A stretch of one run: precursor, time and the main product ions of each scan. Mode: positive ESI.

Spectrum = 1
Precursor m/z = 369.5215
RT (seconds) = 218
Product m/z, intensity
360.003, 100
349.007, 81
359.011, 79
142.096, 73
287.945, 68
339.225, 67
229.118, 62
298.031, 62
245.942, 60
247.929, 57
338.421, 56
339.003, 54
338.767, 52
358.009, 52
117.087, 51
271.932, 51
297.983, 51
328.993, 51
//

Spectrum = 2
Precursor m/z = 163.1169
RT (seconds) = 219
Product m/z, intensity
137.062, 100
149.065, 51
128.165, 48
160.076, 42
84.094, 31
79.028, 28
156.865, 28
140.070, 27
151.074, 25
122.055, 24
116.974, 23
150.052, 22
85.105, 21
101.043, 21
145.067, 21
127.096, 19
134.979, 19
116.923, 18
//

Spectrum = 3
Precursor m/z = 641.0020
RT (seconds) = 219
Product m/z, intensity
602.020, 100
641.010, 88
433.008, 41
501.062, 30
553.908, 30
290.009, 29
370.992, 28
255.182, 28
582.016, 28
206.114, 27
243.996, 27
353.962, 27
577.493, 27
218.922, 26
405.157, 25
455.024, 25
189.963, 24
217.976, 24
//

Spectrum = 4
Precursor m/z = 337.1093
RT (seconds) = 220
Product m/z, intensity
337.108, 100
324.846, 6
155.954, 6
313.116, 6
278.989, 6
328.168, 6
245.074, 5
155.073, 5
279.150, 5
82.987, 4
144.112, 4
157.001, 4
145.018, 4
335.239, 4
331.207, 4
194.092, 4
178.020, 4
212.113, 4
//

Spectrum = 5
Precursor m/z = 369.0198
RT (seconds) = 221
Product m/z, intensity
247.934, 100
348.995, 91
258.047, 72
289.941, 58
211.080, 57
230.967, 57
299.895, 55
212.921, 54
352.002, 54
300.058, 52
360.005, 51
268.122, 49
329.958, 49
359.020, 49
117.097, 48
353.960, 48
175.921, 46
363.255, 46
//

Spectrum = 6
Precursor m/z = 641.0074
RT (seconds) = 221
Product m/z, intensity
602.033, 100
516.923, 55
601.965, 49
638.136, 43
317.995, 38
311.904, 36
162.930, 34
481.007, 33
542.001, 30
638.991, 30
372.361, 29
455.997, 29
188.968, 28
245.944, 28
272.007, 28
353.973, 28
463.544, 27
373.985, 26
//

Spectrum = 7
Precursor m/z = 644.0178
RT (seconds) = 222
Product m/z, intensity
644.013, 100
641.007, 33
641.497, 11
602.025, 9
582.016, 5
603.033, 5
600.575, 5
290.969, 4
317.377, 4
405.705, 4
493.876, 4
538.015, 4
600.867, 4
615.044, 4
325.017, 4
542.002, 4
481.021, 3
279.819, 3
//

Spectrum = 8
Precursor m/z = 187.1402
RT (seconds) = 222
Product m/z, intensity
163.119, 100
181.128, 29
145.108, 24
127.102, 20
121.077, 15
128.104, 12
163.005, 12
182.132, 12
164.115, 11
75.034, 10
79.028, 8
179.030, 8
115.059, 8
126.993, 8
99.067, 7
138.070, 7
101.063, 7
140.076, 6
//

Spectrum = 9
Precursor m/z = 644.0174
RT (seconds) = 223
Product m/z, intensity
644.009, 100
641.003, 17
602.018, 11
331.946, 5
378.960, 4
118.996, 4
290.930, 3
364.301, 3
384.354, 3
582.011, 3
614.000, 3
186.019, 3
271.110, 3
579.971, 3
619.197, 3
385.036, 3
393.997, 3
168.978, 3
//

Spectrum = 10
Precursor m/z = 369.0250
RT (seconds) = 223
Product m/z, intensity
349.001, 100
327.959, 62
245.935, 47
251.094, 47
140.045, 45
330.925, 45
318.002, 41
329.008, 41
298.100, 38
340.280, 38
367.223, 38
213.967, 36
304.040, 36
324.942, 36
350.200, 36
241.143, 35
263.017, 35
283.011, 33
//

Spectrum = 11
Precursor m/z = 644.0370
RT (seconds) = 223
Product m/z, intensity
602.013, 100
641.002, 94
518.007, 47
503.900, 32
642.278, 31
432.059, 31
582.555, 30
622.021, 28
263.082, 27
603.042, 26
311.835, 25
305.133, 23
493.883, 23
541.206, 23
593.090, 22
641.495, 22
559.566, 21
127.128, 21
//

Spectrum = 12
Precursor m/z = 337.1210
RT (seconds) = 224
Product m/z, intensity
205.086, 100
170.971, 92
190.003, 78
277.108, 73
273.111, 67
326.060, 67
207.063, 63
225.037, 61
295.013, 59
101.019, 57
313.971, 57
171.029, 53
133.019, 49
194.954, 49
326.853, 47
335.098, 47
180.996, 45
209.082, 45
//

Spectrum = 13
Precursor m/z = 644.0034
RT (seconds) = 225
Product m/z, intensity
644.007, 100
641.002, 21
641.503, 11
601.015, 9
602.032, 9
639.999, 7
588.554, 5
331.272, 5
640.349, 5
425.058, 4
237.080, 4
201.003, 4
637.982, 4
642.002, 4
356.011, 4
156.959, 4
601.093, 4
640.942, 4
//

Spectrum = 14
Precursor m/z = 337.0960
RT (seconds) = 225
Product m/z, intensity
293.001, 100
283.022, 57
272.998, 55
165.001, 53
188.913, 52
239.059, 50
164.062, 48
289.094, 47
176.996, 45
265.094, 43
179.106, 41
291.113, 41
302.981, 41
140.963, 40
197.082, 40
313.188, 40
142.088, 38
243.135, 38
//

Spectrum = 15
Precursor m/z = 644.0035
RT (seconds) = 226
Product m/z, intensity
644.009, 100
641.004, 26
641.492, 7
602.028, 6
533.004, 4
341.247, 4
598.039, 4
642.038, 3
494.954, 3
341.308, 3
201.052, 3
539.242, 3
413.996, 3
605.502, 3
518.464, 2
264.913, 2
554.488, 2
604.983, 2
//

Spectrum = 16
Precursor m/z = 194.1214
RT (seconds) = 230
Product m/z, intensity
194.122, 100
140.057, 15
135.048, 12
161.077, 10
74.940, 7
140.037, 7
154.988, 7
135.010, 7
99.991, 5
//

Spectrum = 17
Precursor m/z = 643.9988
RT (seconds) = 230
Product m/z, intensity
641.010, 100
602.025, 82
582.018, 51
351.014, 36
258.073, 35
375.082, 34
641.302, 34
100.954, 32
109.107, 31
289.123, 31
551.001, 31
641.436, 31
641.496, 31
477.011, 30
212.918, 29
623.001, 29
136.085, 28
516.336, 28
//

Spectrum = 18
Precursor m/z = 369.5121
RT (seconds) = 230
Product m/z, intensity
358.015, 100
360.016, 91
247.937, 71
339.998, 59
307.096, 49
349.008, 49
245.931, 46
183.956, 45
210.923, 45
342.097, 44
355.943, 43
195.094, 40
295.966, 40
249.943, 39
306.998, 39
329.115, 39
243.991, 38
322.043, 38
//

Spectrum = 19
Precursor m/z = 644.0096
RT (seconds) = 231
Product m/z, intensity
644.013, 100
641.008, 19
602.023, 19
641.493, 14
268.925, 7
582.028, 7
216.942, 6
281.027, 6
120.071, 5
171.049, 5
287.092, 5
206.928, 5
85.035, 4
290.921, 4
352.911, 4
578.996, 4
597.026, 4
600.974, 4
//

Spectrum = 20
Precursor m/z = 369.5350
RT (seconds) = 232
Product m/z, intensity
247.936, 100
348.998, 78
212.916, 72
243.945, 60
351.150, 55
360.010, 55
338.730, 49
365.673, 45
328.994, 43
159.119, 40
265.205, 36
297.986, 36
307.997, 36
351.768, 36
273.954, 34
252.002, 33
229.007, 31
271.934, 31
//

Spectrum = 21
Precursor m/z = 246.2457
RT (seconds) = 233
Product m/z, intensity
246.246, 100
228.250, 11
160.979, 9
222.097, 9
116.006, 8
226.866, 8
241.045, 8
106.092, 7
107.082, 7
145.053, 7
88.085, 6
204.891, 6
207.007, 5
219.118, 5
232.929, 5
//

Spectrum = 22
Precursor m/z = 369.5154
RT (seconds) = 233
Product m/z, intensity
308.001, 100
349.005, 98
317.996, 94
339.010, 71
340.013, 68
227.108, 60
239.908, 55
329.168, 55
247.934, 52
355.958, 52
334.982, 51
244.931, 49
289.198, 46
297.004, 46
358.002, 46
279.983, 45
288.963, 45
316.353, 45
//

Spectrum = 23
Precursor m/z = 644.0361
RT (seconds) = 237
Product m/z, intensity
641.024, 100
602.020, 73
99.998, 51
193.008, 41
159.089, 39
155.008, 37
349.111, 37
378.075, 37
638.000, 37
462.656, 35
218.075, 34
597.016, 34
519.012, 33
361.746, 32
513.927, 32
344.903, 30
212.170, 29
264.931, 29
//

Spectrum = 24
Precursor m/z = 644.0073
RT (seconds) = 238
Product m/z, intensity
644.010, 100
641.005, 26
582.007, 9
602.022, 7
641.515, 7
201.046, 6
617.977, 6
393.088, 6
249.927, 5
578.095, 5
642.042, 5
247.133, 5
574.045, 5
286.943, 5
572.985, 5
578.983, 5
389.893, 5
359.250, 4
//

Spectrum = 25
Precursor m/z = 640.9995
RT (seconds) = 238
Product m/z, intensity
602.022, 100
641.002, 98
300.058, 29
582.024, 28
452.866, 27
564.234, 24
563.001, 21
374.947, 20
529.484, 20
398.995, 19
470.985, 19
381.952, 18
545.974, 16
632.024, 16
206.973, 16
543.001, 16
226.923, 15
504.982, 15
//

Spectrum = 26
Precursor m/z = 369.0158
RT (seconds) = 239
Product m/z, intensity
247.933, 100
348.740, 94
318.172, 87
258.943, 81
288.707, 81
307.997, 77
284.918, 74
350.020, 74
165.006, 72
328.393, 70
329.152, 70
297.997, 68
229.909, 66
337.236, 66
246.921, 64
280.818, 64
170.978, 62
229.926, 62
//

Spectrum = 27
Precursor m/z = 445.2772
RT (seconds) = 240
Product m/z, intensity
445.278, 100
131.012, 10
201.016, 8
426.122, 8
392.987, 8
357.383, 7
383.019, 7
304.939, 7
359.288, 7
405.387, 7
443.355, 7
277.925, 6
304.783, 6
362.005, 6
247.176, 6
424.994, 6
104.052, 6
212.988, 6
//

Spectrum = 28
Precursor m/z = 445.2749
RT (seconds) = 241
Product m/z, intensity
445.277, 100
398.967, 10
372.886, 9
138.086, 8
426.485, 8
381.881, 8
443.330, 8
382.238, 7
388.865, 7
289.012, 7
443.741, 6
155.017, 6
124.039, 6
298.109, 6
392.135, 6
99.992, 6
403.058, 6
426.839, 6
//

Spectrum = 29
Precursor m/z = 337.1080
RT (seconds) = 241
Product m/z, intensity
337.107, 100
335.219, 21
134.926, 17
331.214, 16
260.970, 13
335.174, 13
303.236, 11
316.998, 10
97.072, 9
113.066, 9
183.002, 9
335.154, 9
93.079, 9
303.026, 9
219.091, 9
302.055, 9
281.178, 8
279.172, 8
//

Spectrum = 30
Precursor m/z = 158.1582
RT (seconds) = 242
Product m/z, intensity
158.158, 100
102.097, 15
116.981, 2
106.995, 2
152.153, 2
125.008, 1
153.979, 1
//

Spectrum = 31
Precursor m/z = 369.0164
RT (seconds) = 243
Product m/z, intensity
349.007, 100
247.932, 50
339.001, 44
246.923, 41
360.005, 40
358.010, 38
327.993, 36
348.686, 36
339.682, 34
339.748, 34
99.999, 31
243.950, 31
211.021, 29
245.934, 29
353.180, 29
354.860, 29
289.172, 27
276.986, 26
//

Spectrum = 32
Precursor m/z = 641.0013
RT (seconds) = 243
Product m/z, intensity
640.997, 100
602.024, 72
479.997, 45
120.989, 27
559.575, 26
118.003, 25
308.992, 25
425.035, 25
241.117, 24
373.963, 24
542.029, 24
582.010, 24
638.589, 22
320.919, 22
576.980, 22
208.019, 21
350.955, 21
351.960, 21
//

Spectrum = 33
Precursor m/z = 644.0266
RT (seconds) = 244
Product m/z, intensity
641.005, 100
641.501, 27
602.013, 23
602.043, 16
565.884, 16
531.000, 14
373.056, 14
496.988, 13
201.007, 12
243.956, 12
424.504, 12
196.950, 11
493.039, 11
168.011, 10
233.998, 10
354.146, 10
385.091, 10
438.033, 10
//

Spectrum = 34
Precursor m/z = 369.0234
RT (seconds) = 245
Product m/z, intensity
247.933, 100
250.913, 41
318.881, 41
271.926, 38
288.981, 38
358.020, 38
292.980, 36
299.983, 34
307.852, 34
249.929, 33
352.421, 32
253.928, 31
200.022, 30
232.923, 28
267.985, 28
352.366, 28
81.071, 27
278.971, 27
//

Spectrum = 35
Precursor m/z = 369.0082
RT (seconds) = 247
Product m/z, intensity
349.008, 100
229.920, 56
360.010, 53
348.007, 50
308.006, 39
254.928, 36
173.025, 35
309.964, 35
120.985, 33
340.008, 33
357.294, 33
271.767, 30
367.267, 30
175.135, 28
367.217, 28
180.959, 27
329.003, 27
328.386, 26
//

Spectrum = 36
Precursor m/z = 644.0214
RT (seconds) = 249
Product m/z, intensity
641.005, 100
602.022, 26
599.991, 13
641.495, 13
540.012, 12
257.143, 10
204.071, 10
609.734, 10
603.037, 9
605.097, 9
641.983, 9
582.030, 8
519.013, 8
641.712, 8
275.061, 8
281.063, 7
413.956, 7
623.453, 7
//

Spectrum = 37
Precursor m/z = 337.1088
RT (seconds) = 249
Product m/z, intensity
337.106, 100
297.030, 10
91.061, 8
182.041, 7
137.018, 6
214.870, 6
315.112, 6
227.036, 5
196.054, 5
253.951, 5
291.144, 5
317.934, 5
232.931, 5
313.211, 5
77.028, 4
245.028, 4
260.955, 4
296.149, 4
//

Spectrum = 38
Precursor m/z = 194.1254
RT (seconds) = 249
Product m/z, intensity
194.122, 100
135.047, 22
136.058, 8
164.080, 8
173.067, 8
108.989, 7
84.967, 7
151.946, 6
190.055, 6
129.962, 5
153.067, 5
//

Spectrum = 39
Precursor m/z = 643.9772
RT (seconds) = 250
Product m/z, intensity
641.011, 100
354.823, 82
505.760, 73
187.036, 68
582.026, 68
433.011, 58
599.628, 57
324.915, 55
641.519, 55
429.178, 53
583.489, 52
641.243, 52
224.952, 50
538.926, 50
630.263, 48
641.305, 48
603.028, 47
195.118, 45
//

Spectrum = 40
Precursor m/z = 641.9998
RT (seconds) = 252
Product m/z, intensity
540.006, 100
242.933, 84
582.013, 79
590.026, 74
602.017, 65
542.005, 63
199.104, 58
269.248, 56
413.974, 56
224.942, 53
423.061, 53
611.399, 53
246.920, 51
631.711, 51
588.606, 47
206.972, 46
398.857, 46
518.002, 46
//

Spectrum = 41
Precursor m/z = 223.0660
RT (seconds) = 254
Product m/z, intensity
223.066, 100
178.121, 15
192.029, 14
140.926, 13
169.036, 12
183.989, 11
209.016, 11
94.081, 10
109.099, 10
211.013, 10
220.023, 10
216.976, 9
129.073, 8
//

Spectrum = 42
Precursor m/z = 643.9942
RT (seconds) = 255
Product m/z, intensity
641.003, 100
602.021, 67
214.917, 52
447.469, 39
149.013, 34
601.034, 32
155.020, 28
400.992, 26
252.933, 25
380.112, 25
586.045, 25
412.491, 24
594.986, 24
353.215, 23
480.571, 23
359.386, 22
572.051, 22
139.091, 21
//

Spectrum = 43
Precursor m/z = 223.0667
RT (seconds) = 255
Product m/z, intensity
223.065, 100
209.007, 76
209.034, 61
166.061, 59
192.005, 58
190.145, 53
207.035, 46
113.064, 44
210.007, 41
189.117, 39
184.008, 37
177.960, 34
170.968, 29
//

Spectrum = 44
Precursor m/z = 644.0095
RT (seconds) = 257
Product m/z, intensity
644.010, 100
640.990, 31
602.021, 16
591.014, 12
582.008, 12
335.011, 9
552.112, 9
266.947, 8
392.997, 8
641.483, 8
293.191, 7
504.934, 7
343.011, 7
484.829, 7
195.027, 7
258.947, 7
283.040, 7
340.843, 7
//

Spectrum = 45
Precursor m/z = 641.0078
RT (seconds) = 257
Product m/z, intensity
641.005, 100
602.032, 85
598.988, 43
257.175, 38
354.224, 38
618.601, 35
572.578, 33
419.033, 30
548.990, 30
314.075, 29
638.406, 29
118.003, 27
293.018, 27
382.790, 27
614.421, 27
80.952, 26
161.024, 26
237.079, 26
//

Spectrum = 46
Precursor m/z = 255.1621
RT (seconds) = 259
Product m/z, intensity
195.140, 100
255.164, 59
196.145, 24
237.148, 20
151.152, 19
109.107, 13
167.148, 11
85.072, 8
151.133, 8
125.101, 8
137.099, 8
191.074, 7
191.134, 6
207.017, 5
210.111, 5
139.077, 5
240.198, 5
243.107, 5
//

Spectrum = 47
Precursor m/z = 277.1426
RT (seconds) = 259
Product m/z, intensity
277.144, 100
81.076, 11
248.974, 11
212.947, 9
216.020, 9
135.121, 9
198.997, 8
198.943, 7
207.056, 7
83.087, 6
230.000, 6
236.944, 6
162.960, 6
159.077, 6
170.964, 6
191.007, 6
255.051, 5
//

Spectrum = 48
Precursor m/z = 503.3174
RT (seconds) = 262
Product m/z, intensity
503.321, 100
479.225, 7
221.027, 6
256.893, 6
445.286, 6
218.943, 6
118.000, 5
399.235, 5
156.933, 5
467.993, 5
188.033, 5
267.165, 5
450.016, 5
139.078, 5
477.220, 5
321.065, 5
341.019, 5
441.025, 4
//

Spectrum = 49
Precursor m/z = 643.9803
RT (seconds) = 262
Product m/z, intensity
641.009, 100
602.035, 94
453.971, 41
642.014, 39
484.769, 34
552.041, 33
403.247, 32
296.191, 30
507.023, 30
641.316, 29
186.989, 28
206.862, 28
599.964, 28
194.941, 27
597.955, 27
121.034, 26
218.980, 26
253.006, 26
//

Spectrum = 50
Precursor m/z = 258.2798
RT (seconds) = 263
Product m/z, intensity
258.283, 100
240.273, 47
241.270, 11
196.148, 8
124.996, 8
139.150, 8
175.094, 8
235.099, 8
202.056, 7
194.055, 7
174.923, 7
224.043, 7
83.093, 7
176.091, 7
212.769, 7
240.071, 7
88.046, 6
231.114, 6
//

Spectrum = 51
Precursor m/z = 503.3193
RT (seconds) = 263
Product m/z, intensity
503.321, 100
464.115, 12
252.972, 8
179.108, 7
180.898, 7
298.983, 7
492.535, 7
378.022, 7
294.017, 7
281.104, 6
479.235, 6
204.927, 6
453.948, 6
118.996, 6
421.271, 5
458.224, 5
483.979, 5
373.962, 5
//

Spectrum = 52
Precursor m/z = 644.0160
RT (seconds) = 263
Product m/z, intensity
644.010, 100
602.026, 11
640.994, 8
504.930, 4
204.156, 4
595.460, 4
181.968, 3
215.002, 3
630.991, 3
244.931, 3
312.076, 3
599.381, 3
83.938, 3
315.353, 3
579.978, 3
243.056, 3
401.146, 3
538.825, 3
//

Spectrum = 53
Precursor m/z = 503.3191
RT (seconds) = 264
Product m/z, intensity
503.320, 100
462.016, 11
201.043, 10
261.866, 9
387.987, 9
477.156, 9
484.551, 9
169.025, 8
455.048, 8
364.993, 8
462.220, 8
425.007, 8
253.970, 7
408.044, 7
412.893, 7
464.266, 7
155.045, 7
423.029, 7
//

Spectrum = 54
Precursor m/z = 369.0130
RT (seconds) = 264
Product m/z, intensity
247.935, 100
349.000, 82
243.942, 77
339.224, 49
245.939, 47
297.989, 47
358.017, 43
286.850, 42
338.693, 42
358.948, 42
347.009, 40
351.268, 37
355.344, 37
317.995, 36
367.182, 36
133.112, 34
285.072, 34
348.702, 32
//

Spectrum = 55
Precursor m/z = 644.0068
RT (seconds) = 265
Product m/z, intensity
644.010, 100
640.995, 12
622.023, 8
603.031, 8
394.010, 8
451.047, 8
149.033, 7
177.023, 6
582.009, 6
641.513, 6
642.282, 6
359.809, 6
558.923, 6
284.105, 6
350.425, 6
452.500, 5
358.235, 5
583.157, 5
//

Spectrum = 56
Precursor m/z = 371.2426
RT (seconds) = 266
Product m/z, intensity
371.242, 100
349.002, 98
339.000, 56
297.994, 38
351.030, 38
348.692, 37
203.978, 35
356.193, 33
257.959, 31
259.082, 31
245.083, 30
281.092, 28
141.967, 27
221.041, 27
296.045, 27
356.960, 25
215.025, 22
287.944, 21
//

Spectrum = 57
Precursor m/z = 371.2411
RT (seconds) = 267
Product m/z, intensity
371.242, 100
247.935, 64
349.001, 63
340.004, 56
338.999, 52
328.996, 46
358.007, 42
241.077, 41
337.219, 32
350.098, 31
229.922, 30
311.173, 29
331.951, 29
166.954, 27
271.932, 27
329.957, 26
340.905, 26
137.043, 25
//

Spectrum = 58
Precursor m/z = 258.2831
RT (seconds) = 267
Product m/z, intensity
240.268, 100
241.270, 15
85.109, 9
190.942, 9
202.010, 9
230.173, 9
206.976, 9
219.137, 9
193.169, 8
131.006, 8
111.123, 7
176.004, 7
219.011, 7
83.094, 7
169.063, 7
227.952, 7
229.036, 7
233.122, 6
//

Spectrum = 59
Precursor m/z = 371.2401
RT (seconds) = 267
Product m/z, intensity
371.235, 100
358.016, 70
247.946, 51
339.015, 50
350.024, 38
212.918, 38
369.345, 38
349.006, 37
353.201, 35
267.935, 34
337.247, 33
313.945, 32
246.921, 29
288.707, 29
338.727, 29
333.021, 28
289.984, 27
328.999, 27
//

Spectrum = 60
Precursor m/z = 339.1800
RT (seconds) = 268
Product m/z, intensity
337.109, 100
339.176, 40
191.088, 12
297.048, 11
118.002, 11
81.071, 11
120.981, 11
313.027, 10
152.890, 10
98.949, 9
127.060, 9
331.210, 8
139.116, 8
175.085, 7
337.240, 7
168.957, 7
185.115, 5
251.070, 5
//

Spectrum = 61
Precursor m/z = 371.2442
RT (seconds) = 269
Product m/z, intensity
349.007, 100
371.245, 67
360.011, 62
358.007, 49
276.949, 43
355.956, 42
338.723, 40
232.983, 38
311.952, 36
242.127, 34
171.043, 33
329.008, 33
358.957, 33
363.152, 33
83.092, 32
212.914, 32
108.145, 31
158.039, 31
//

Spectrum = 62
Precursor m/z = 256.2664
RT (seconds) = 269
Product m/z, intensity
256.264, 100
240.268, 46
83.092, 19
137.096, 11
173.051, 10
235.101, 9
196.145, 9
231.937, 8
237.250, 8
253.052, 8
134.970, 8
169.906, 8
193.041, 8
137.145, 7
135.120, 7
239.030, 7
167.051, 7
183.017, 7
//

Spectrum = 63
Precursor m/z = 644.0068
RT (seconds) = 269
Product m/z, intensity
644.008, 100
641.003, 17
619.973, 15
213.161, 14
394.983, 13
491.012, 13
524.933, 13
602.005, 12
461.810, 11
417.096, 10
314.118, 10
279.977, 10
518.023, 9
547.065, 9
611.973, 9
641.337, 9
475.949, 9
581.062, 9
//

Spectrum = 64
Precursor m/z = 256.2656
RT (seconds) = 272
Product m/z, intensity
256.268, 100
240.268, 21
184.108, 9
128.127, 7
197.127, 7
109.107, 6
153.074, 6
85.071, 5
138.146, 5
241.229, 5
177.138, 5
135.008, 5
208.969, 5
99.993, 4
214.874, 4
220.217, 4
222.993, 4
230.046, 4
//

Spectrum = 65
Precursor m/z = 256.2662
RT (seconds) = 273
Product m/z, intensity
256.265, 100
240.274, 49
162.125, 14
150.113, 11
127.118, 9
205.009, 9
219.061, 9
197.013, 9
132.086, 8
79.025, 7
163.040, 7
237.228, 7
229.147, 7
85.036, 6
152.154, 6
162.079, 6
232.934, 6
240.210, 6
//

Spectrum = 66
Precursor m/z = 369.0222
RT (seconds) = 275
Product m/z, intensity
247.929, 100
229.922, 98
338.973, 73
272.989, 58
297.988, 58
95.021, 54
332.858, 54
356.021, 54
233.113, 53
350.005, 53
248.933, 51
353.979, 51
179.157, 47
355.958, 47
359.124, 47
229.075, 44
360.017, 44
161.130, 42
//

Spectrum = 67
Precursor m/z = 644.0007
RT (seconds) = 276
Product m/z, intensity
644.009, 100
641.009, 23
602.016, 14
178.033, 8
245.094, 8
246.925, 8
605.004, 8
206.996, 8
374.150, 7
255.743, 7
537.717, 7
406.422, 7
521.942, 7
190.121, 7
525.479, 7
159.009, 6
560.055, 6
578.935, 6
//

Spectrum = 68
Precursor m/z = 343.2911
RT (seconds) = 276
Product m/z, intensity
240.235, 100
325.259, 20
241.240, 17
153.100, 11
98.114, 11
226.218, 10
179.007, 9
176.034, 9
330.071, 8
219.029, 8
175.097, 7
285.217, 7
333.981, 7
341.262, 7
163.077, 7
252.944, 6
95.022, 6
190.971, 6
//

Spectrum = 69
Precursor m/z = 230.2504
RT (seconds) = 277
Product m/z, intensity
230.251, 100
212.239, 21
193.171, 10
213.130, 7
142.954, 6
157.004, 6
173.130, 6
//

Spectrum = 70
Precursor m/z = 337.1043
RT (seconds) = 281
Product m/z, intensity
337.104, 100
276.219, 10
335.239, 10
133.074, 9
125.019, 8
127.102, 8
118.004, 7
151.141, 7
335.122, 6
292.026, 6
307.144, 6
258.092, 6
184.004, 5
193.050, 5
272.159, 5
223.984, 4
//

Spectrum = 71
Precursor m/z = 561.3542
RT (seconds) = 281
Product m/z, intensity
561.359, 100
516.099, 10
444.850, 8
118.004, 7
145.032, 7
533.984, 6
479.870, 6
297.038, 5
250.140, 5
388.995, 5
445.976, 5
486.950, 5
507.085, 5
224.001, 5
269.092, 5
306.128, 5
515.021, 5
532.033, 5
//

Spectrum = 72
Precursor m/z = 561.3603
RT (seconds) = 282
Product m/z, intensity
561.363, 100
99.995, 8
318.253, 7
506.481, 7
445.159, 6
213.001, 5
301.980, 5
488.275, 5
488.585, 5
430.979, 5
538.071, 5
219.019, 5
389.012, 5
118.001, 4
153.049, 4
497.348, 4
310.924, 4
169.024, 4
//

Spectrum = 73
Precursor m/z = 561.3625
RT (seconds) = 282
Product m/z, intensity
561.359, 100
519.056, 6
516.999, 6
498.988, 6
211.160, 5
363.002, 5
521.031, 5
159.030, 5
479.065, 5
209.127, 5
537.053, 5
539.509, 5
505.818, 5
175.089, 4
448.711, 4
505.009, 4
556.957, 4
192.947, 4
//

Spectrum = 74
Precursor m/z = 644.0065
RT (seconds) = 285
Product m/z, intensity
644.015, 100
641.003, 14
602.019, 13
622.186, 10
609.026, 10
581.003, 9
594.960, 9
492.695, 8
401.028, 8
489.003, 8
342.987, 8
432.504, 8
360.033, 8
601.057, 8
619.058, 8
188.921, 7
367.023, 7
324.875, 7
//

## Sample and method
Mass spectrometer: impact
Run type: blank
Method: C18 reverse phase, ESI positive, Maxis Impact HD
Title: Malawi Legume Study
Keywords: Stool, metabolomics
